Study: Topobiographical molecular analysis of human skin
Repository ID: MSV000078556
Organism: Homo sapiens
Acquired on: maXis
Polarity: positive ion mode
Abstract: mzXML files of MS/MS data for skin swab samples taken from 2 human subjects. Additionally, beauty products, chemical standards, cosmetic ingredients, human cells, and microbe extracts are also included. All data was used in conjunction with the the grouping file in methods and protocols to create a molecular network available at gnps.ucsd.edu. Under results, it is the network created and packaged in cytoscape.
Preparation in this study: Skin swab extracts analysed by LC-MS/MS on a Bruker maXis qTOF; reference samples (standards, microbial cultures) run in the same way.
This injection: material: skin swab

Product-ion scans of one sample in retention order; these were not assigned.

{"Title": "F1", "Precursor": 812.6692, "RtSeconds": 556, "msms": [[115.1113, 23], [173.1535, 28], [175.1323, 14], [227.1750, 8], [231.1958, 9], [233.1740, 18], [281.2449, 9], [291.2151, 10], [298.2777, 7], [308.8678, 8], [338.1061, 8], [365.1382, 16], [445.8285, 8], [733.2042, 8], [801.6168, 7], [809.1642, 8], [809.6177, 100], [810.0090, 8], [810.1153, 94], [810.2354, 7], [810.6185, 56], [811.1074, 33]]}

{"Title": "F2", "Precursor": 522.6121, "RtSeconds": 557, "msms": [[109.0938, 64], [117.0379, 73], [129.9893, 61], [133.0860, 70], [139.0791, 67], [157.0995, 61], [207.1074, 64], [251.2024, 61], [269.2513, 73], [282.1259, 67], [284.2942, 100], [331.0216, 64], [337.1087, 64], [357.2796, 73], [477.4022, 61], [503.2979, 70], [505.4297, 85], [514.3625, 61], [519.4032, 70], [520.3685, 61], [520.4122, 88], [520.4598, 70]]}

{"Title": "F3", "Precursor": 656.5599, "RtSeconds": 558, "msms": [[115.1118, 60], [117.0892, 49], [173.1544, 99], [231.1963, 79], [241.1962, 42], [269.7201, 52], [272.2107, 58], [272.6993, 45], [283.2628, 72], [289.2291, 58], [298.7426, 57], [301.7211, 62], [309.2751, 80], [327.7573, 100], [330.2373, 45], [337.0988, 80], [338.1090, 85], [339.1051, 96], [340.1131, 48], [401.2313, 71], [505.3748, 51], [654.5000, 42]]}

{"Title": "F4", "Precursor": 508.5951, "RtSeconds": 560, "msms": [[95.0874, 14], [97.0616, 12], [102.0922, 26], [125.0989, 14], [127.0725, 16], [149.1288, 15], [165.1604, 13], [178.1229, 14], [184.1680, 15], [242.2953, 17], [256.0410, 13], [256.2622, 100], [257.2673, 18], [271.2389, 15], [283.1738, 14], [284.2943, 36], [285.3036, 19], [337.1051, 38], [425.3745, 17], [493.4297, 15], [493.4930, 14], [506.4615, 15]]}

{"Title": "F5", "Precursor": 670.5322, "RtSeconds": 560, "msms": [[115.1116, 6], [115.1314, 3], [173.1542, 4], [214.1535, 7], [231.1939, 6], [243.1754, 3], [301.2170, 3], [429.2805, 3], [658.4770, 11], [658.9836, 5], [659.4728, 4], [659.9805, 4], [666.5109, 3], [666.8934, 3], [666.9871, 84], [667.4879, 100], [667.7792, 3], [667.9894, 73], [668.3348, 3], [668.4911, 16], [668.9416, 4], [668.9999, 6]]}

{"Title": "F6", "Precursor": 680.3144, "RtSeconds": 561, "msms": [[135.1100, 1], [173.1532, 2], [241.2148, 2], [255.2345, 4], [256.2312, 2], [283.2557, 2], [284.2609, 2], [337.1047, 40], [338.1078, 8], [339.1147, 2], [365.1350, 100], [366.1396, 19], [367.1413, 2], [373.2353, 2], [406.1556, 2], [495.2742, 1], [551.3300, 1], [677.4551, 2], [677.9656, 2], [678.4548, 1], [678.5220, 4], [678.5900, 4]]}

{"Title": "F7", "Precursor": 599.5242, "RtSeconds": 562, "msms": [[107.0435, 6], [107.0888, 6], [117.0724, 6], [121.0994, 11], [123.1211, 6], [135.1133, 6], [149.0972, 8], [149.8581, 6], [187.1181, 6], [195.1030, 10], [253.2155, 8], [267.2292, 17], [268.2215, 6], [272.2057, 6], [295.1941, 6], [297.2795, 10], [365.1288, 15], [411.3631, 100], [412.3660, 24], [413.3682, 11], [413.3994, 6], [596.9704, 6]]}

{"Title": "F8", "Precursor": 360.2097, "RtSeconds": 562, "msms": [[78.0213, 2], [91.0555, 2], [97.0694, 2], [101.9022, 2], [105.0332, 26], [106.0350, 2], [107.9658, 3], [129.9871, 2], [149.0571, 2], [162.9371, 2], [163.0763, 100], [163.1174, 2], [164.0792, 13], [165.0788, 4], [195.1694, 2], [221.1205, 2]]}

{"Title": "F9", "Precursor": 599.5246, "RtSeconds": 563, "msms": [[97.0165, 6], [119.0882, 6], [132.9943, 6], [133.1090, 6], [141.1135, 7], [199.1523, 8], [245.1821, 6], [253.2155, 7], [267.2376, 16], [277.1789, 7], [281.2489, 6], [285.2328, 6], [311.2569, 6], [313.2866, 6], [325.9155, 6], [365.1369, 19], [411.3643, 100], [412.3652, 44], [413.3674, 12], [466.1653, 6], [586.5085, 6], [597.5175, 7]]}

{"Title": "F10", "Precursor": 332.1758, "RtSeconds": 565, "msms": [[81.9402, 3], [105.0329, 17], [106.0364, 6], [107.9691, 4], [145.9817, 3], [148.9855, 3], [149.0600, 100], [150.0648, 11], [167.1055, 3], [185.0783, 3], [269.2155, 4], [295.1886, 3]]}

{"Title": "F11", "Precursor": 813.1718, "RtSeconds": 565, "msms": [[115.1120, 18], [117.0909, 10], [159.1346, 6], [173.1532, 25], [175.1345, 14], [231.1950, 12], [283.2610, 6], [289.2352, 12], [301.2176, 7], [365.1359, 39], [366.1443, 12], [369.2547, 6], [487.3210, 7], [660.4661, 6], [801.1062, 6], [802.1041, 7], [809.6169, 87], [810.1124, 100], [810.6143, 91], [810.8757, 6], [811.1161, 44], [811.6240, 14]]}

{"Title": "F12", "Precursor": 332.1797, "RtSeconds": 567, "msms": [[105.0340, 19], [106.0385, 2], [106.9530, 2], [148.9758, 2], [149.0602, 100], [150.0650, 13], [151.0658, 1], [153.0907, 2], [165.9253, 2], [167.1030, 2], [181.9486, 2], [193.0889, 2], [209.1154, 2], [227.0734, 2], [231.1363, 2], [295.1579, 2], [315.1159, 2]]}

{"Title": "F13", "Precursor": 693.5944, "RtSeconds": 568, "msms": [[107.9713, 39], [117.0923, 100], [233.1763, 47], [244.1776, 45], [255.2343, 83], [309.2752, 52], [365.1302, 45], [381.1129, 82], [382.1091, 44], [385.7928, 42], [627.9557, 73], [685.0268, 71], [685.5237, 67], [686.0082, 45], [686.5187, 62], [690.6157, 45], [690.6646, 44], [691.0309, 64], [691.2364, 41], [691.4089, 45], [691.4847, 76], [691.5419, 55]]}

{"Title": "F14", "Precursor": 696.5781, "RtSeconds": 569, "msms": [[115.1134, 21], [117.0906, 9], [121.1060, 8], [129.0549, 8], [173.1543, 12], [243.1717, 9], [269.7193, 9], [289.2373, 11], [299.2335, 9], [309.2817, 9], [328.2639, 8], [503.3610, 10], [685.5188, 28], [686.0604, 8], [691.9737, 9], [693.0186, 21], [693.5312, 100], [694.0300, 98], [694.1512, 9], [694.1931, 8], [694.5361, 71], [695.0392, 17]]}

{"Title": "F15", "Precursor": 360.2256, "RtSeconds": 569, "msms": [[104.8985, 2], [105.0335, 21], [106.0369, 2], [107.0888, 2], [107.9665, 2], [121.0995, 2], [162.9220, 2], [163.0757, 100], [164.0787, 10], [189.1227, 2], [221.1176, 2], [279.1949, 2], [294.9359, 2], [295.2194, 2], [353.1616, 2]]}

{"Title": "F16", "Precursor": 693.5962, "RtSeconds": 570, "msms": [[115.1109, 27], [117.0914, 37], [119.0926, 14], [163.1174, 14], [173.1534, 44], [175.1288, 23], [231.1946, 29], [255.2290, 21], [283.2626, 16], [365.1372, 13], [381.1135, 22], [608.5887, 13], [641.7758, 14], [667.1159, 14], [685.0169, 100], [685.5099, 53], [687.4937, 13], [687.9932, 23], [690.4730, 15], [690.5204, 15], [691.2466, 18], [691.5304, 17]]}

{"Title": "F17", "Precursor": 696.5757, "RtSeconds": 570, "msms": [[115.1106, 6], [117.0907, 12], [173.1566, 18], [175.1348, 5], [231.1965, 12], [233.1739, 7], [234.1772, 5], [255.2324, 5], [289.2250, 6], [309.2741, 6], [359.7949, 4], [443.2979, 4], [635.6653, 5], [685.5280, 6], [686.5317, 5], [687.5286, 6], [693.0174, 8], [693.5294, 100], [693.6028, 7], [694.0298, 67], [694.5335, 61], [695.0318, 14]]}

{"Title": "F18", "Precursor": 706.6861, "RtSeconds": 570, "msms": [[99.0443, 4], [123.1495, 4], [173.1532, 7], [175.1342, 4], [214.1483, 4], [227.1996, 8], [233.0734, 4], [233.1933, 4], [241.1978, 4], [245.1479, 4], [247.8325, 4], [255.2315, 6], [269.2428, 6], [283.2643, 10], [309.2816, 6], [365.1355, 100], [366.1407, 23], [367.1407, 12], [413.2631, 5], [495.4561, 5], [703.6151, 6], [704.5972, 5]]}

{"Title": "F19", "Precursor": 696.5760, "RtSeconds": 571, "msms": [[115.1142, 10], [117.0906, 5], [173.1530, 8], [174.1563, 4], [175.1327, 5], [231.1976, 6], [233.1749, 6], [272.1992, 3], [299.2403, 3], [309.2690, 4], [327.7621, 3], [347.2833, 3], [353.0807, 3], [415.3149, 3], [685.0123, 13], [685.5146, 7], [686.0247, 4], [687.4910, 3], [693.5323, 100], [694.0324, 83], [694.5333, 43], [695.0331, 17]]}

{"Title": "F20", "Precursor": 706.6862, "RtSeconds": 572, "msms": [[139.0763, 3], [157.0996, 3], [163.0924, 3], [190.1302, 3], [227.1992, 4], [232.2045, 3], [251.1629, 3], [255.2349, 4], [267.1657, 3], [272.1964, 3], [281.1864, 4], [283.2643, 7], [350.7220, 3], [352.2541, 3], [365.1353, 100], [366.1368, 16], [367.2516, 3], [450.3871, 3], [687.9988, 3], [689.6060, 3], [703.6296, 3], [704.5099, 3]]}

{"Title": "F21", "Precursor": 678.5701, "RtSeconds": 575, "msms": [[115.1115, 2], [173.1552, 2], [175.1307, 2], [244.1124, 2], [269.2452, 2], [281.2433, 2], [283.2597, 3], [297.2763, 2], [337.1052, 46], [338.1086, 11], [340.1190, 2], [365.1365, 100], [365.2547, 2], [366.1383, 20], [366.6958, 1], [367.1446, 3], [495.2572, 2], [551.3149, 1], [675.4796, 2], [676.5394, 2], [676.6041, 6], [676.8061, 1]]}

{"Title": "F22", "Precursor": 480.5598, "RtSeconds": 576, "msms": [[95.0835, 37], [96.0417, 24], [98.0730, 31], [102.0909, 35], [103.0575, 29], [107.9691, 29], [130.1185, 49], [141.1151, 79], [151.1019, 36], [155.1294, 24], [228.2369, 28], [239.1546, 28], [239.1823, 28], [256.2654, 100], [258.2919, 26], [283.1796, 19], [297.2999, 27], [312.0770, 24], [326.3499, 24], [337.1015, 63], [343.0451, 27], [441.3011, 24]]}

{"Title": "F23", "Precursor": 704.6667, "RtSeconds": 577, "msms": [[161.1274, 5], [163.0803, 5], [173.1528, 4], [219.2204, 4], [225.1825, 6], [227.2051, 4], [231.1953, 5], [255.1602, 4], [257.2480, 4], [280.1722, 5], [281.2477, 12], [309.2815, 6], [333.2502, 4], [364.8168, 5], [365.1343, 100], [366.1391, 17], [513.3530, 5], [687.5743, 5], [697.9800, 5], [701.5360, 6], [702.4883, 6], [702.6102, 5]]}

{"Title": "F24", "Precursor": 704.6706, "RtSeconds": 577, "msms": [[117.0951, 5], [121.1050, 3], [163.0748, 5], [173.1542, 4], [197.2190, 3], [225.1835, 3], [233.1726, 7], [270.2147, 3], [280.1814, 3], [281.2477, 6], [301.2157, 3], [302.2987, 4], [309.2815, 5], [310.2835, 3], [322.9357, 3], [365.1353, 100], [366.1416, 11], [688.5771, 3], [701.4875, 3], [702.4733, 5], [702.5273, 5], [702.6281, 6]]}

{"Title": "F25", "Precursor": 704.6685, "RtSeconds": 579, "msms": [[99.0435, 4], [99.0798, 4], [107.9650, 4], [125.0966, 4], [135.1192, 7], [163.0748, 4], [174.1436, 4], [185.1312, 4], [213.1827, 4], [252.1740, 4], [267.2324, 4], [281.2503, 4], [282.2229, 4], [282.2529, 4], [309.2825, 4], [365.1356, 100], [366.1392, 22], [393.2091, 4], [542.4003, 4], [702.5348, 4], [702.6224, 5], [702.8477, 4]]}

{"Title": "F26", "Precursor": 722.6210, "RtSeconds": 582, "msms": [[111.0842, 24], [115.1115, 31], [118.1009, 31], [173.1563, 45], [195.1166, 23], [222.1506, 23], [238.2240, 23], [283.2629, 94], [284.2668, 44], [319.7602, 28], [325.2089, 23], [327.7740, 31], [340.9164, 28], [365.1275, 33], [381.1179, 30], [714.0403, 100], [714.5466, 39], [716.1732, 26], [719.5962, 30], [720.5497, 39], [720.6266, 69], [720.9434, 41]]}

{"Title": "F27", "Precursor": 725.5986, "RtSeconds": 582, "msms": [[115.1229, 7], [117.0897, 15], [141.1173, 8], [173.1539, 10], [175.1301, 10], [178.1176, 9], [233.1782, 12], [269.7249, 8], [337.1060, 10], [381.1066, 8], [382.1032, 11], [457.2660, 8], [472.8606, 8], [554.4509, 7], [601.4483, 7], [685.4439, 10], [714.0179, 10], [721.8513, 8], [722.5491, 100], [723.0525, 74], [723.5612, 38], [724.0509, 13]]}

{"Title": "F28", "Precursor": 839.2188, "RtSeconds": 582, "msms": [[107.9609, 43], [115.1137, 72], [117.0891, 100], [173.1492, 64], [175.1335, 95], [191.1679, 38], [217.1558, 36], [227.2004, 62], [267.1643, 43], [269.2491, 52], [309.2785, 67], [373.2354, 39], [481.0894, 44], [786.8832, 52], [792.4315, 38], [802.2794, 51], [812.8455, 41], [835.6656, 38], [835.7164, 52], [836.6190, 54], [836.6915, 41], [837.6972, 44]]}

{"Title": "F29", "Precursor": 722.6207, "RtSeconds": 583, "msms": [[115.1092, 32], [117.0923, 24], [123.1186, 17], [173.1534, 100], [231.1926, 21], [233.1721, 24], [269.7117, 18], [272.6959, 19], [273.2121, 17], [283.2646, 55], [308.2606, 23], [348.2822, 16], [381.1060, 18], [429.3174, 17], [503.3489, 24], [622.2269, 16], [714.0272, 24], [714.5479, 38], [719.8780, 16], [720.5405, 24], [720.6024, 30], [720.6403, 29]]}

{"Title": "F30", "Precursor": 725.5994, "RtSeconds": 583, "msms": [[115.1142, 6], [117.0921, 6], [173.1553, 22], [175.1360, 8], [269.7173, 8], [270.2181, 5], [272.1959, 7], [298.7451, 7], [309.2786, 9], [381.1127, 7], [427.2913, 6], [429.2827, 5], [685.4352, 5], [714.5376, 5], [715.0418, 5], [716.0485, 7], [716.5263, 6], [717.0224, 8], [722.5512, 72], [723.0511, 100], [723.5535, 43], [724.0515, 20]]}

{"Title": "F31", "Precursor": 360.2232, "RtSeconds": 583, "msms": [[105.0337, 32], [106.0365, 5], [142.1680, 2], [163.0761, 100], [164.0774, 15], [192.9397, 2], [215.0804, 2], [230.1096, 2], [321.2373, 1], [343.1447, 2]]}

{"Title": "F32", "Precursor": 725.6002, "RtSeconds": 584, "msms": [[115.1120, 13], [117.0922, 7], [173.1541, 15], [175.1332, 4], [231.1955, 4], [233.1727, 7], [289.2336, 3], [337.1122, 3], [371.2410, 4], [429.2848, 8], [685.4312, 4], [714.0325, 4], [714.5325, 8], [715.0327, 5], [716.5150, 5], [717.0150, 4], [717.5152, 5], [722.0357, 4], [722.5479, 69], [723.0522, 100], [723.5560, 51], [724.0540, 19]]}

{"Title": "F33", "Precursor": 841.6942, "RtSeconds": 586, "msms": [[115.1113, 18], [117.0900, 5], [173.1528, 8], [174.1626, 6], [175.1342, 7], [216.1636, 5], [231.1984, 7], [232.1966, 5], [261.2050, 6], [272.2025, 6], [295.2587, 5], [371.2365, 8], [443.7321, 5], [556.4753, 6], [746.2103, 6], [795.5409, 6], [824.3367, 6], [838.5533, 7], [838.6324, 100], [839.1353, 77], [839.6327, 71], [840.1416, 22]]}

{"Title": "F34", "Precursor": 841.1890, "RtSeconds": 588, "msms": [[115.0738, 10], [115.1131, 22], [117.0893, 14], [173.1533, 16], [174.1462, 7], [175.1335, 8], [215.1592, 6], [226.9509, 6], [233.1751, 10], [270.2502, 8], [290.7236, 6], [445.3210, 6], [538.4484, 7], [565.5316, 7], [790.1942, 7], [837.3524, 6], [837.9359, 6], [838.6372, 100], [838.8385, 7], [838.8995, 7], [839.1378, 100], [839.6367, 42]]}

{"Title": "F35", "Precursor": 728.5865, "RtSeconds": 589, "msms": [[115.1106, 6], [116.1150, 5], [117.0939, 3], [174.1566, 3], [185.1351, 6], [295.2601, 3], [337.1034, 7], [347.2673, 3], [371.2513, 4], [601.4234, 3], [621.4232, 3], [659.4587, 3], [717.0215, 3], [724.8507, 4], [725.0287, 84], [725.4534, 3], [725.5300, 100], [725.8999, 3], [726.0316, 43], [726.5328, 26], [726.6079, 4], [727.0386, 5]]}

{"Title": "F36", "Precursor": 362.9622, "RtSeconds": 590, "msms": [[105.0333, 44], [106.0358, 12], [158.9582, 8], [163.0756, 100], [164.0792, 36], [226.9528, 7], [227.9520, 9], [243.1009, 9], [259.9274, 7], [298.8894, 8], [361.1084, 8]]}

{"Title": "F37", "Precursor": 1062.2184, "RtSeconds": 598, "msms": [[105.0716, 6], [112.0875, 40], [115.0546, 6], [129.1022, 6], [141.1131, 100], [142.1133, 17], [195.1054, 10], [233.1325, 8], [247.1474, 6], [261.1567, 6], [267.0732, 7], [279.1648, 6], [359.1426, 6], [439.2159, 6], [554.3571, 7], [563.2545, 6], [590.7440, 6], [611.7810, 6], [625.5691, 6], [652.5291, 8], [869.8178, 7], [942.4343, 7]]}
